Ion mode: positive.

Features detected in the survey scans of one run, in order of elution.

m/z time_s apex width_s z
484.484 975 4.7e1 5 -
581.589 976 9.6e1 18 -
553.542 976 7.6e1 4 -
716.692 976 5.4e1 5 -
265.969 976 4.8e1 6 -
595.596 976 1.1e2 9 -
579.572 976 9.5e1 9 -
692.692 976 7.5e1 8 -
492.454 976 3.4e1 6 -
607.594 977 1.1e2 7 -
664.678 977 1.0e2 10 -
602.559 977 1.0e2 4 -
623.624 977 9.3e1 6 -
652.675 977 8.8e1 7 -
614.561 977 8.2e1 4 -
651.669 977 7.6e1 6 -
589.551 977 7.5e1 14 -
158.970 977 6.7e1 17 -
542.568 977 4.7e1 3 -
505.436 977 2.1e1 6 -
510.504 977 7.9e1 6 -
498.506 977 7.1e1 7 -
627.535 977 3.1e1 4 -
479.426 977 2.4e1 3 -
472.468 977 2.3e1 5 -
575.413 977 1.9e1 5 -
494.480 978 5.5e1 5 -
146.988 978 4.6e1 8 -
498.897 978 2.7e1 10 -
662.663 978 1.0e2 9 -
631.606 978 7.5e1 7 -
691.699 978 4.9e1 4 -
754.714 978 2.7e1 6 -
536.525 979 1.1e2 8 -
698.665 979 5.4e1 6 -
587.540 979 5.1e1 14 -
480.450 979 4.4e1 3 -
713.669 979 3.5e1 4 -
421.335 979 2.4e1 8 -
365.112 979 2.1e1 5 -
574.529 979 8.6e1 4 -
563.519 979 6.9e1 5 -
665.678 979 6.4e1 8 -
662.647 980 9.9e1 4 -
650.645 980 9.8e1 5 -
661.654 980 6.3e1 6 -
506.465 980 6.2e1 4 -
657.604 980 5.5e1 6 -
626.553 980 5.1e1 3 -
547.513 980 4.8e1 8 -
711.643 980 2.9e1 7 -
456.454 980 2.2e1 5 -
115.088 980 2.2e1 4 -
772.816 980 1.8e1 4 -
588.554 980 1.1e2 3 -
528.547 980 4.7e1 5 -
494.468 980 4.4e1 6 -
697.648 980 4.3e1 5 -
705.678 980 3.5e1 5 -
141.000 980 3.4e1 5 -
103.961 980 3.0e1 6 -
602.565 981 9.8e1 2 -
674.659 981 9.2e1 2 -
551.542 981 8.1e1 16 -
537.526 981 5.8e1 5 -
615.565 981 5.7e1 4 -
548.521 981 1.1e2 9 1
614.573 981 8.8e1 5 -
589.560 981 7.4e1 6 -
525.526 981 6.4e1 8 -
625.622 981 6.2e1 4 -
599.537 981 5.1e1 2 -
744.722 981 3.5e1 3 -
692.704 982 9.5e1 5 -
629.589 982 6.0e1 7 -
265.970 982 5.7e1 3 -
703.676 982 5.3e1 7 -
544.505 982 3.7e1 4 -
558.500 982 5.4e1 8 -
158.967 982 5.1e1 3 -
685.641 982 4.1e1 6 -
748.748 982 3.4e1 3 -
782.766 982 1.6e1 5 -
579.566 983 8.5e1 6 -
406.339 983 8.4e1 5 -
535.501 983 6.3e1 8 -
111.517 983 1.6e1 4 -
524.522 983 1.1e2 13 -
621.607 983 1.0e2 5 -
605.581 983 9.6e1 7 -
700.674 983 7.0e1 9 -
601.546 983 6.6e1 5 -
712.690 983 5.3e1 6 -
683.643 983 4.5e1 5 -
645.609 984 8.2e1 8 -
577.554 984 7.5e1 3 -
714.698 984 5.2e1 6 -
519.472 984 4.1e1 3 -
143.962 984 2.9e1 4 -
635.627 984 8.9e1 3 -
718.722 984 5.2e1 6 -
574.531 985 8.7e1 8 -
631.593 985 7.9e1 3 -
706.709 985 6.7e1 4 -
731.745 985 2.3e1 5 -
539.543 985 6.3e1 5 -
504.459 985 3.3e1 4 -
436.382 985 2.2e1 5 -
484.263 985 1.8e1 3 -
649.631 986 9.6e1 3 -
676.674 986 9.6e1 13 -
647.617 986 8.3e1 4 -
534.514 986 8.2e1 7 -
669.636 986 4.4e1 4 -
760.730 986 3.6e1 5 -
470.485 986 3.5e1 4 -
530.460 986 2.6e1 5 -
100.509 986 2.2e1 9 -
644.623 986 1.1e2 12 -
664.666 986 1.0e2 2 -
617.569 986 8.9e1 7 -
512.522 986 8.6e1 13 -
633.630 986 8.1e1 5 -
184.991 986 3.6e1 6 -
457.324 986 1.6e1 4 -
510.502 987 9.2e1 5 -
522.508 987 9.1e1 7 -
684.641 987 7.3e1 8 -
702.680 987 6.8e1 5 -
575.533 987 6.0e1 10 -
586.549 987 6.0e1 4 -
136.028 987 3.2e1 7 -
540.544 987 1.1e2 4 -
688.673 987 9.2e1 8 -
603.559 987 7.5e1 4 -
503.422 987 1.8e1 4 -
674.662 988 9.9e1 7 -
654.659 988 7.1e1 3 -
661.641 988 7.1e1 6 -
677.671 988 6.4e1 9 -
643.579 988 5.4e1 3 -
782.739 988 2.2e1 5 -
186.153 988 2.2e1 3 -
619.597 988 1.0e2 3 -
614.569 988 8.9e1 10 -
541.558 988 5.3e1 4 -
756.722 988 3.9e1 6 -
704.706 989 6.7e1 3 -
612.633 989 5.2e1 3 -
146.988 989 5.0e1 10 -
764.682 989 2.0e1 3 -
687.655 989 6.0e1 8 -
184.986 989 4.0e1 3 -
745.666 989 3.6e1 5 -
542.458 989 3.0e1 5 -
588.555 990 1.1e2 16 -
621.621 990 1.1e2 5 -
603.569 990 7.5e1 6 -
611.193 990 5.9e1 7 -
671.633 990 5.7e1 6 -
561.508 990 5.2e1 2 -
625.654 990 4.9e1 4 -
712.659 990 4.3e1 7 -
652.673 990 9.8e1 4 -
553.548 990 7.6e1 9 -
668.668 990 6.1e1 6 -
575.525 990 5.5e1 3 -
362.937 990 5.5e1 3 -
697.646 990 4.9e1 4 -
498.916 990 3.4e1 4 -
664.678 991 1.1e2 7 -
562.536 991 1.1e2 6 -
658.629 991 1.0e2 27 -
567.575 991 9.9e1 14 -
525.535 991 5.3e1 4 -
571.579 991 2.8e1 4 -
662.652 991 1.0e2 8 -
526.530 991 9.3e1 10 -
129.994 991 3.5e1 3 -
742.702 991 3.3e1 7 -
621.607 992 9.8e1 5 -
581.583 992 9.6e1 5 -
684.653 992 6.6e1 14 -
724.687 992 4.2e1 7 -
513.533 992 2.7e1 6 -
603.557 992 7.8e1 8 -
265.973 992 7.6e1 6 -
670.631 992 7.2e1 6 -
570.592 992 5.2e1 4 -
637.504 992 1.9e1 4 -
644.615 993 9.2e1 3 -
661.476 993 4.7e1 4 -
535.493 993 4.5e1 4 -
746.756 993 3.5e1 5 -
355.290 993 2.4e1 7 -
470.466 993 2.2e1 5 -
560.523 993 6.8e1 7 -
704.718 993 6.3e1 5 -
570.503 993 5.3e1 5 -
555.576 993 5.1e1 5 -
693.661 993 5.0e1 5 -
703.696 993 4.7e1 5 -
385.299 993 2.8e1 5 -
789.704 993 1.2e1 4 -
616.582 994 1.1e2 3 -
638.658 994 1.0e2 7 -
647.624 994 8.9e1 6 -
595.606 994 8.3e1 3 -
686.663 994 7.0e1 8 -
643.585 994 6.2e1 4 -
561.519 994 5.5e1 6 -
510.510 994 8.2e1 4 -
532.480 994 6.4e1 5 -
511.505 994 3.9e1 3 -
495.470 994 3.1e1 4 -
554.569 995 1.1e2 11 -
633.608 995 9.0e1 10 -
659.629 995 8.1e1 4 -
625.624 995 7.2e1 7 -
671.638 995 6.0e1 5 -
146.984 995 4.4e1 4 -
663.660 995 8.8e1 5 -
579.566 995 8.7e1 5 -
553.561 995 7.4e1 6 -
657.602 995 6.2e1 5 -
498.910 995 4.1e1 4 -
770.811 995 3.8e1 3 -
103.960 995 2.9e1 8 -
610.634 996 1.1e2 6 -
574.538 996 9.4e1 4 -
522.509 996 9.0e1 9 -
690.704 996 8.2e1 5 -
362.934 996 6.2e1 5 -
129.991 996 4.7e1 5 -
711.654 996 4.2e1 10 -
476.421 996 2.0e1 8 -
621.613 996 1.0e2 3 -
635.619 996 8.9e1 2 -
734.752 996 5.0e1 7 -
338.345 996 3.4e1 7 -
607.607 997 1.1e2 5 -
581.579 997 9.7e1 5 -
406.333 997 8.5e1 6 -
509.495 997 3.7e1 5 -
644.622 998 1.1e2 5 -
650.664 998 1.0e2 2 -
628.582 998 7.9e1 6 -
643.598 998 5.9e1 6 -
715.685 998 4.3e1 6 -
265.966 998 6.9e1 10 -
802.800 998 3.5e1 3 -
341.254 998 1.9e1 4 -
591.570 999 9.7e1 12 -
661.646 999 8.3e1 5 -
642.614 999 7.3e1 5 -
673.639 999 6.1e1 4 -
717.704 999 3.9e1 4 -
494.472 999 4.6e1 4 -
736.763 999 3.5e1 4 -
536.523 1000 1.1e2 4 1
637.642 1000 9.4e1 3 -
574.532 1000 8.5e1 5 -
698.662 1000 5.1e1 5 -
146.987 1000 3.8e1 8 -
647.624 1000 9.9e1 4 -
534.505 1000 9.2e1 9 -
512.515 1000 7.3e1 3 -
490.441 1000 2.8e1 5 -
674.665 1001 9.7e1 4 -
631.593 1001 8.4e1 9 -
540.557 1001 8.4e1 2 -
551.532 1001 8.3e1 17 -
559.489 1001 3.6e1 7 -
770.875 1001 1.6e1 4 -
721.620 1001 5.7e1 4 -
498.498 1001 4.7e1 7 -
624.642 1002 1.1e2 4 -
158.968 1002 9.4e1 8 -
675.657 1002 7.1e1 9 -
521.479 1002 3.7e1 4 -
530.452 1002 3.7e1 8 -
605.586 1002 9.2e1 10 -
702.699 1002 7.2e1 13 -
523.492 1002 5.0e1 5 -
526.546 1003 8.5e1 4 -
597.606 1003 7.4e1 7 -
690.686 1003 8.5e1 6 -
663.667 1003 7.8e1 7 -
645.612 1003 7.7e1 6 -
689.690 1003 6.5e1 4 -
498.508 1003 5.1e1 6 -
701.669 1003 4.6e1 6 -
730.713 1003 4.6e1 4 -
507.467 1003 4.1e1 2 -
740.692 1003 3.2e1 4 -
454.457 1003 2.2e1 4 -
674.654 1004 9.5e1 5 -
362.928 1004 6.7e1 7 -
496.495 1004 6.2e1 5 -
699.648 1004 5.0e1 5 -
495.482 1004 2.6e1 5 -
170.099 1004 2.5e1 5 -
583.594 1004 7.6e1 5 -
659.633 1004 7.3e1 4 -
522.502 1005 8.4e1 5 -
629.577 1005 6.3e1 3 -
566.892 1005 5.0e1 8 -
562.532 1005 1.1e2 7 -
588.548 1005 9.8e1 7 -
565.545 1005 7.9e1 6 -
656.608 1005 7.7e1 5 -
675.669 1005 6.9e1 4 -
657.616 1005 6.3e1 9 -
612.596 1005 6.3e1 3 -
685.656 1005 5.0e1 5 -
725.678 1005 3.2e1 4 -
751.753 1005 2.7e1 5 -
770.835 1005 2.2e1 5 -
577.555 1006 7.9e1 9 -
553.559 1006 7.6e1 7 -
627.571 1006 6.4e1 5 -
539.529 1006 6.0e1 4 -
146.984 1006 4.2e1 6 -
697.632 1006 4.1e1 6 -
495.470 1006 3.0e1 4 -
617.581 1006 8.5e1 11 -
430.914 1006 7.9e1 3 -
645.622 1006 7.7e1 5 -
547.508 1006 5.0e1 5 -
483.467 1006 1.7e1 6 -
574.528 1007 9.0e1 5 -
700.689 1007 8.0e1 4 -
673.642 1007 7.1e1 5 -
718.711 1007 6.8e1 6 -
601.544 1007 6.6e1 14 -
677.664 1007 6.4e1 5 -
508.482 1007 6.3e1 4 -
561.506 1007 5.6e1 4 -
466.433 1007 3.5e1 5 -
527.514 1007 3.7e1 3 -
129.993 1007 3.7e1 15 -
463.415 1007 1.9e1 5 -
678.688 1008 1.0e2 7 -
510.504 1008 8.6e1 10 -
537.525 1008 6.3e1 5 -
714.686 1008 5.8e1 7 -
743.685 1008 3.5e1 5 -
673.941 1008 1.6e1 5 -
686.657 1008 8.5e1 6 -
589.545 1008 8.3e1 4 -
752.702 1008 2.7e1 4 -
609.618 1009 9.7e1 5 -
661.638 1009 8.7e1 7 -
614.567 1009 7.7e1 4 -
532.485 1009 5.5e1 12 -
494.457 1009 5.4e1 6 -
570.606 1009 3.8e1 4 -
513.528 1009 3.6e1 4 -
536.523 1009 1.1e2 12 -
540.551 1009 1.0e2 14 -
546.502 1009 7.3e1 11 -
704.703 1009 6.9e1 6 -
687.663 1009 6.3e1 6 -
484.236 1009 2.9e1 4 -
745.660 1009 2.3e1 5 -
586.537 1010 7.5e1 15 -
734.756 1010 4.8e1 4 -
541.122 1010 3.6e1 4 -
782.726 1010 2.0e1 7 -
584.598 1010 5.9e1 4 -
537.170 1010 4.6e1 4 -
554.564 1011 1.1e2 7 -
656.616 1011 9.2e1 5 -
536.168 1011 7.9e1 5 -
659.621 1011 7.6e1 3 -
713.683 1011 4.4e1 5 -
407.335 1011 3.1e1 5 -
752.693 1011 2.9e1 5 -
524.519 1011 1.1e2 16 -
702.677 1011 7.4e1 11 -
563.522 1011 6.7e1 5 -
496.488 1011 6.6e1 5 -
638.652 1012 1.1e2 8 -
665.662 1012 8.6e1 4 -
615.563 1012 7.1e1 4 -
747.725 1012 4.3e1 4 -
726.684 1012 4.3e1 4 -
709.618 1012 3.2e1 4 -
102.087 1012 2.7e1 6 -
690.689 1012 9.6e1 7 -
548.512 1012 9.4e1 10 -
689.670 1012 7.2e1 7 -
549.517 1012 6.9e1 6 -
539.526 1012 6.4e1 4 -
547.500 1012 6.0e1 5 -
764.789 1012 2.5e1 5 -
103.955 1012 2.1e1 3 -
624.647 1013 1.1e2 4 -
631.600 1013 9.4e1 6 -
570.571 1013 5.9e1 5 -
